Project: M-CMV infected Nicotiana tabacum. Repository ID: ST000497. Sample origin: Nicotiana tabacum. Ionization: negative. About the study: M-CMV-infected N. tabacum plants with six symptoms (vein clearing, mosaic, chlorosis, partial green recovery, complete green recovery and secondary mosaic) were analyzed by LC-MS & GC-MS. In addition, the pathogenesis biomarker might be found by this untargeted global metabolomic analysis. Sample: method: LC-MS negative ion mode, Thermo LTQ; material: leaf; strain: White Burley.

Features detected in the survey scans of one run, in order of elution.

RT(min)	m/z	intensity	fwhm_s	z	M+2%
5.21	633.1	5.3e3	3	1	-
5.24	487.4	1.3e4	2	1	13
5.24	222.4	8.8e3	1	-	-
5.24	319.4	4.7e3	3	-	-
5.25	199.1	6.3e4	2	1	-
5.25	621.1	3.8e4	2	1	7
5.27	385.2	4.6e4	1	1	6
5.27	295.4	3.5e4	3	1	-
5.27	355.3	1.0e4	2	1	-
5.28	277.3	4.8e4	2	1	-
5.28	339.1	5.7e3	2	-	-
5.29	249.3	1.2e4	2	-	-
5.29	593.2	9.5e3	2	-	-
5.29	307.3	8.8e3	2	1	-
5.29	243.3	4.9e3	4	1	-
5.29	242.3	4.4e3	8	-	-
5.29	265.2	1.2e5	2	1	7
5.29	297.3	6.7e4	3	1	24
5.29	359.0	1.6e4	2	1	13
5.29	663.1	6.1e3	3	-	-
5.30	848.3	6.7e3	13	-	-
5.30	932.8	4.8e3	1	1	-
5.30	675.2	4.6e3	4	1	-
5.30	250.4	4.5e3	5	-	-
5.31	635.1	8.9e4	2	1	9
5.31	321.3	1.8e4	2	1	-
5.32	184.1	1.8e4	127	-	-
5.32	238.4	1.1e4	2	1	-
5.32	551.2	5.7e3	2	1	-
5.33	213.2	5.5e5	2	1	1
5.33	871.5	4.8e3	7	-	-
5.33	271.3	4.8e3	2	-	-
5.33	598.1	4.5e3	3	-	-
5.34	299.4	2.7e4	2	1	-
5.34	291.3	5.5e3	4	-	-
5.35	593.0	1.4e4	2	1	-
5.35	861.6	5.2e3	5	-	-
5.36	311.3	1.5e5	2	1	8
5.36	372.9	4.3e4	2	1	14
5.36	677.1	1.4e4	2	1	-
5.36	593.4	1.0e4	5	-	-
5.36	309.3	1.0e4	2	-	-
5.36	642.5	5.8e3	2	-	-
5.36	643.5	4.7e3	3	-	-
5.36	577.5	9.6e3	3	1	-
5.37	269.3	9.5e3	2	1	-
5.38	657.5	1.4e4	2	1	-
5.38	641.5	8.2e3	2	-	-
5.38	235.3	6.8e3	2	-	-
5.38	321.3	6.0e3	2	-	-
5.38	421.3	5.5e3	2	-	-
5.38	254.4	4.9e6	3	1	2
5.38	253.4	1.1e6	3	-	-
5.38	509.4	2.0e5	2	1	6
5.38	252.6	1.5e5	2	-	-
5.38	507.5	3.2e4	2	-	-
5.38	251.7	2.6e4	1	-	-
5.38	848.2	1.2e4	3	-	-
5.38	300.2	1.2e4	2	-	-
5.38	745.6	8.0e3	12	1	-
5.38	431.4	7.0e3	3	1	-
5.38	353.3	6.7e3	2	-	-
5.38	859.0	6.5e3	2	-	-
5.38	600.4	4.9e3	2	-	-
5.38	846.4	4.6e3	11	-	-
5.39	505.3	6.5e4	2	1	-
5.39	683.6	6.4e3	9	-	-
5.39	648.4	5.0e3	2	-	-
5.40	227.3	1.2e5	2	1	2
5.40	653.4	6.5e4	2	1	-
5.40	913.4	6.1e4	13	1	-
5.40	655.5	2.2e4	2	-	-
5.40	871.2	8.5e3	5	-	-
5.40	647.6	6.7e3	2	-	-
5.41	277.3	1.7e5	2	1	-
5.41	397.4	5.8e3	2	-	-
5.41	637.1	4.6e3	3	-	-
5.41	635.1	4.6e3	2	-	-
5.41	295.4	6.1e3	3	-	-
5.42	325.3	2.1e5	2	1	8
5.42	386.9	3.7e4	2	1	11
5.42	669.6	1.5e4	3	1	13
5.42	656.7	1.2e4	3	-	-
5.42	441.3	4.4e3	3	-	-
5.43	179.0	2.1e4	169	-	-
5.43	221.3	7.4e3	2	-	-
5.43	409.2	5.5e3	3	-	-
5.43	398.7	5.1e3	7	-	-
5.43	773.2	4.3e3	5	-	-
5.43	293.3	1.9e4	2	1	-
5.43	379.4	5.2e3	1	-	-
5.43	476.5	4.4e3	2	-	-
5.44	957.4	5.9e3	9	1	-
5.45	301.4	2.3e4	2	1	-
5.45	244.3	6.4e3	2	-	-
5.46	653.5	6.6e4	3	1	-
5.46	485.3	3.5e4	2	1	-
5.46	271.4	2.9e4	2	1	-
5.46	270.5	1.8e4	2	-	-
5.46	695.7	5.9e3	2	1	-
5.46	507.5	2.7e4	2	1	-
5.46	269.4	1.4e4	4	-	-
5.46	157.2	1.1e4	3	-	-
5.46	843.7	9.8e3	14	1	-
5.46	433.4	9.4e3	3	1	-
5.46	262.4	4.8e3	4	-	-
5.46	982.4	4.5e3	6	1	-
5.46	172.4	4.5e3	4	-	-
5.47	242.3	1.6e4	3	1	-
5.47	841.7	9.2e3	6	1	-
5.47	555.5	7.5e3	4	-	-
5.48	935.4	2.4e5	7	1	-
5.48	481.5	9.0e4	2	1	-
5.48	241.3	4.4e4	2	-	-
5.48	835.7	6.1e3	7	1	-
5.49	751.4	1.2e4	11	-	-
5.49	400.5	8.8e3	3	-	-
5.49	279.3	1.1e5	2	1	-
5.49	339.3	7.5e4	2	1	10
5.49	401.0	1.1e4	3	1	-
5.49	394.4	1.0e4	3	1	-
5.49	863.3	8.7e3	7	-	-
5.49	636.9	7.5e3	3	-	-
5.49	670.8	5.6e3	3	-	-
5.49	343.4	4.8e3	4	-	-
5.50	831.7	3.9e4	12	1	-
5.50	833.7	3.6e4	7	1	-
5.50	951.5	1.4e4	4	1	-
5.50	859.3	8.4e3	8	-	-
5.50	495.4	5.9e3	2	-	-
5.50	753.4	5.0e3	13	-	-
5.50	337.5	4.7e3	3	-	-
5.50	477.5	4.4e3	3	1	-
5.51	861.6	7.5e3	3	-	-
5.51	291.4	6.0e3	3	-	-
5.52	675.4	3.8e4	2	1	14
5.52	748.6	1.1e4	7	-	-
5.52	709.6	1.0e4	7	-	-
5.52	571.4	7.8e3	2	-	-
5.52	669.8	5.1e3	4	-	-
5.52	738.7	5.1e3	4	1	-
5.52	205.2	2.7e4	2	1	-
5.52	776.4	1.6e4	8	-	-
5.52	297.4	1.0e4	8	1	-
5.52	707.6	7.2e3	4	-	-
5.52	637.3	7.0e3	7	-	-
5.52	942.5	4.8e3	23	-	-
5.52	758.3	4.3e3	7	-	-
5.53	712.6	1.2e5	6	1	12
5.53	483.4	4.7e4	2	1	-
5.53	409.5	8.5e3	2	1	-
5.53	267.4	8.1e3	3	-	-
5.53	819.1	7.8e3	3	-	-
5.53	750.7	7.0e3	5	-	-
5.53	870.8	6.8e3	5	-	-
5.53	752.4	6.3e3	7	-	-
5.53	683.6	4.9e3	2	-	-
5.53	731.7	4.7e3	8	-	-
5.54	286.6	2.5e5	2	1	-
5.54	305.3	1.2e5	2	1	-
5.54	285.6	5.6e4	2	-	-
5.54	489.4	2.2e4	2	-	-
5.54	680.8	1.2e4	21	-	-
5.54	284.6	1.2e4	2	-	-
5.54	831.0	6.8e3	3	-	-
5.54	367.5	6.6e3	6	-	-
5.54	845.7	6.1e3	16	-	-
5.54	822.7	5.8e3	7	1	-
5.54	381.4	5.8e3	2	1	-
5.54	638.2	4.9e3	3	-	-
5.54	819.7	6.3e4	8	-	-
5.54	734.6	6.0e3	5	1	-
5.54	860.3	5.7e3	13	-	-
5.54	725.7	5.1e3	3	1	-
5.54	368.8	4.3e3	3	-	-
5.55	675.3	7.7e4	2	1	12
5.55	396.3	1.2e4	2	-	-
5.55	774.6	1.0e4	4	-	-
5.55	697.5	7.2e3	3	1	-
5.56	255.3	1.1e6	2	1	1
5.56	701.4	7.0e3	3	1	22
5.56	601.3	6.4e3	2	-	-
5.56	861.4	5.8e3	5	-	-
5.56	587.3	5.6e3	3	1	-
5.56	749.6	5.2e3	9	-	-
5.56	398.7	5.2e3	7	-	-
5.56	183.2	5.0e3	17	-	-
5.56	473.5	4.4e5	2	1	6
5.56	535.0	3.6e4	2	1	-
5.56	820.7	3.0e4	9	1	-
5.56	509.4	1.4e4	2	-	-
5.56	511.3	1.2e4	3	-	-
5.56	301.3	1.0e4	2	1	-
5.56	804.8	8.4e3	2	1	-
5.56	858.8	8.2e3	16	-	-
5.56	918.8	6.8e3	2	-	-
5.56	917.6	6.7e3	7	-	-
5.56	849.4	6.1e3	5	-	-
5.56	741.7	4.9e3	3	-	-
5.57	862.0	1.4e4	4	-	-
5.58	495.5	7.7e3	3	1	-
5.58	636.9	7.4e3	3	-	-
5.59	871.5	1.6e4	9	-	-
5.59	423.4	1.3e4	2	-	-
5.59	687.7	7.6e3	4	1	-
5.59	513.3	3.8e4	2	1	-
5.59	373.3	1.0e4	14	-	-
5.59	476.5	7.1e3	2	-	-
5.60	281.4	3.2e5	2	1	-
5.60	489.4	4.8e3	2	-	-
5.60	562.8	4.4e3	2	1	-
5.61	830.0	9.7e3	11	-	-
5.61	839.6	8.6e3	4	1	29
5.61	847.7	6.3e3	8	-	-
5.62	592.8	1.4e4	9	-	-
5.62	270.4	6.8e3	2	-	-
5.62	372.7	6.7e3	6	-	-
5.62	857.6	6.1e3	6	-	-
5.63	302.7	3.7e4	2	1	-
5.63	347.4	3.2e4	48	1	-
5.63	915.4	2.0e4	11	-	-
5.63	862.2	1.6e4	15	-	-
5.63	299.5	1.4e4	2	-	-
5.63	301.6	8.0e3	2	-	-
5.63	677.5	6.0e3	2	-	-
5.63	762.8	5.3e3	15	-	-
5.63	300.5	5.0e3	2	-	-
5.64	885.2	3.4e4	16	-	-
5.64	727.5	7.6e3	3	1	-
5.65	476.5	1.3e4	2	1	-
5.65	637.2	1.1e4	2	-	-
5.65	349.2	1.1e4	2	-	-
5.65	916.5	1.0e4	10	-	-
5.66	331.4	2.1e5	23	1	9
5.66	269.5	4.1e4	2	1	4
5.66	743.7	2.2e4	5	1	-
5.66	685.6	1.7e4	8	1	-
5.66	485.6	1.1e4	2	1	-
5.66	646.8	9.0e3	23	-	-
5.66	106.9	5.5e3	22	-	-
5.67	219.3	8.3e4	3	1	2
5.67	336.5	7.7e4	3	1	-
5.67	412.0	3.0e4	3	1	-
5.67	379.9	1.4e4	3	-	-
5.67	791.6	1.3e4	7	1	-
5.67	398.3	9.9e3	3	-	-
5.67	329.3	9.5e3	20	-	-
5.67	816.8	9.4e3	4	-	-
5.67	829.6	5.7e3	3	-	-
5.67	397.6	5.3e3	4	-	-
5.67	295.5	4.7e3	4	-	-
5.68	399.1	9.4e3	7	-	-
5.68	681.8	7.7e3	10	-	-
5.68	339.5	5.5e4	3	1	8
5.68	817.1	9.1e3	2	-	-
5.69	645.8	1.6e4	22	-	-
5.69	314.6	4.6e3	2	-	-
5.69	668.0	4.4e3	3	-	-
5.70	777.3	2.0e4	10	1	-
5.70	924.4	1.9e4	7	1	-
5.70	499.6	1.9e4	2	1	12
5.70	815.9	8.0e3	6	-	-
5.70	820.4	6.5e3	3	-	-
5.70	773.3	8.0e5	6	1	13
5.70	937.5	1.9e5	11	1	-
5.70	513.3	6.6e4	7	1	7
5.70	745.7	4.8e4	7	1	-
5.70	659.7	1.8e4	47	-	-
5.70	816.3	1.2e4	6	-	-
5.70	373.4	1.1e4	4	-	-
5.70	830.9	8.9e3	3	-	-
5.70	358.2	7.6e3	4	-	-
5.70	817.6	6.7e3	5	-	-
5.71	884.6	8.9e3	7	-	-
5.71	869.7	7.8e3	29	-	-
5.71	561.7	7.6e3	15	-	-
5.72	923.4	2.1e4	6	-	-
5.72	926.5	4.8e3	5	-	-
5.73	859.5	8.7e3	9	-	-
5.73	655.6	5.3e3	2	1	-
5.73	711.1	2.0e4	2	-	-
5.73	912.0	8.0e3	2	-	-
5.73	836.0	7.5e3	5	1	-
5.74	318.6	3.4e6	2	1	2
5.74	317.6	8.3e5	2	-	-
5.74	637.7	2.1e5	2	1	7
5.74	676.5	1.8e4	2	1	-
5.74	764.7	1.2e4	2	1	29
5.74	650.6	1.2e4	2	1	-
5.74	763.8	9.5e3	3	-	-
5.74	836.3	6.7e3	7	-	-
5.74	878.7	4.7e3	4	-	-
5.75	316.8	1.6e5	2	-	-
5.75	636.7	1.5e5	2	-	-
5.75	635.7	3.8e4	1	-	-
5.75	364.4	1.4e4	2	1	-
5.75	315.6	1.2e4	3	-	-
5.75	722.5	1.2e4	3	-	-
5.75	675.8	7.5e3	2	-	-
5.75	912.6	6.0e3	3	1	-
5.75	703.6	4.3e3	3	1	-
5.76	593.8	1.1e4	3	-	-
5.77	452.6	8.3e3	3	1	-
5.77	352.4	4.8e3	2	-	-
5.77	389.2	4.7e3	5	1	-
5.77	638.0	4.3e3	3	-	-
5.78	283.4	1.5e6	2	1	2
5.78	641.2	1.9e4	3	1	-
5.78	568.1	1.3e4	2	1	-
5.78	329.2	9.6e3	6	-	-
5.78	629.4	7.9e3	3	1	16
5.78	856.5	7.1e3	8	-	-
5.78	615.3	6.2e3	2	-	-
5.78	687.4	5.4e3	2	1	-
5.79	668.7	5.4e3	6	-	-
5.79	819.0	5.0e3	10	-	-
5.79	355.0	4.8e3	5	-	-
5.80	517.6	2.9e4	47	-	-
5.80	277.5	6.3e3	2	-	-
5.80	129.0	5.8e3	35	-	-
5.80	395.1	5.6e3	2	-	-
5.80	544.4	4.6e3	3	1	-
5.80	350.6	4.6e3	3	-	-
5.80	345.4	4.2e5	50	1	-
5.80	559.6	3.0e4	46	-	-
5.80	660.8	1.0e4	47	1	-
5.80	750.7	6.5e3	9	-	-
5.80	460.6	5.4e3	6	-	-
5.80	667.6	4.9e3	9	-	-
5.81	759.7	3.6e4	47	1	-
5.81	186.1	1.5e4	129	-	-
5.81	772.6	9.1e3	3	-	-
5.82	751.5	7.3e3	15	-	-
5.83	445.5	9.1e4	49	1	-
5.83	355.2	7.6e3	8	-	-
5.83	309.5	7.1e3	2	-	-
5.83	863.4	5.5e3	4	-	-
5.83	448.6	4.9e3	8	-	-
5.83	360.5	4.5e3	4	-	-
5.83	429.0	3.6e4	3	1	-
5.83	385.1	2.2e4	3	1	-
5.83	417.5	9.9e3	8	-	-
5.83	743.5	8.8e3	2	-	-
5.83	803.1	7.0e3	5	-	-
5.83	670.7	6.0e3	4	-	-
5.83	701.6	4.5e3	5	-	-
5.83	227.3	4.5e3	6	1	-
5.84	400.2	1.7e5	4	-	-
5.84	789.6	2.8e4	7	1	-
5.84	311.5	2.7e4	5	1	6
5.84	874.7	1.3e4	30	1	-
5.84	743.1	9.9e3	3	-	-
5.84	432.6	9.0e3	3	-	-
5.84	688.9	7.0e3	2	-	-
5.84	374.6	6.4e3	10	-	-
5.84	167.1	5.8e3	8	-	-
5.84	433.5	5.1e3	4	-	-
5.85	400.9	1.0e6	3	1	-
5.85	283.4	7.7e5	3	1	3
5.85	357.1	5.4e5	3	1	5
5.85	90.9	1.8e5	3	1	-
5.85	715.2	1.7e5	3	1	-
5.85	135.0	1.7e5	3	1	3
5.85	356.5	1.5e5	4	-	-
5.85	403.4	6.1e4	9	1	13
5.85	717.6	3.8e4	10	1	-
5.85	721.6	3.2e4	4	1	26
5.85	712.6	2.6e4	7	1	-
5.85	703.2	1.7e4	3	1	13
5.85	671.5	1.5e4	3	1	24
5.85	887.2	1.0e4	17	-	-
5.85	418.5	7.8e3	3	-	-
5.85	788.6	7.5e3	5	-	-
5.85	857.3	7.4e3	7	-	-
5.85	724.7	7.3e3	7	-	-
5.85	669.6	6.8e3	8	-	-
5.85	419.6	6.7e3	3	-	-
5.85	676.5	4.7e3	3	-	-
5.85	781.3	4.6e3	3	-	-
5.86	375.2	2.6e4	3	1	11
5.86	789.0	1.8e4	6	-	-
5.86	714.5	1.3e4	4	-	-
5.86	398.7	9.7e3	5	-	-
5.86	702.6	8.1e3	3	-	-
5.86	431.5	8.1e3	3	-	-
5.86	848.1	5.9e3	6	-	-
5.86	843.7	2.6e4	8	1	-
5.86	846.5	7.2e3	12	1	-
5.86	916.9	6.7e3	4	1	-
5.86	689.3	6.6e3	5	1	-
5.86	166.1	6.3e3	51	-	-
5.86	876.9	5.9e3	3	-	-
5.87	428.6	1.1e4	2	-	-
5.87	807.8	8.7e3	10	1	24
5.89	745.3	2.8e5	5	1	-
5.89	560.7	1.6e4	23	-	-
5.89	861.5	4.7e3	12	-	-
5.90	519.6	7.0e3	28	1	-
5.90	406.5	4.6e3	10	-	-
5.91	862.5	4.9e3	7	-	-
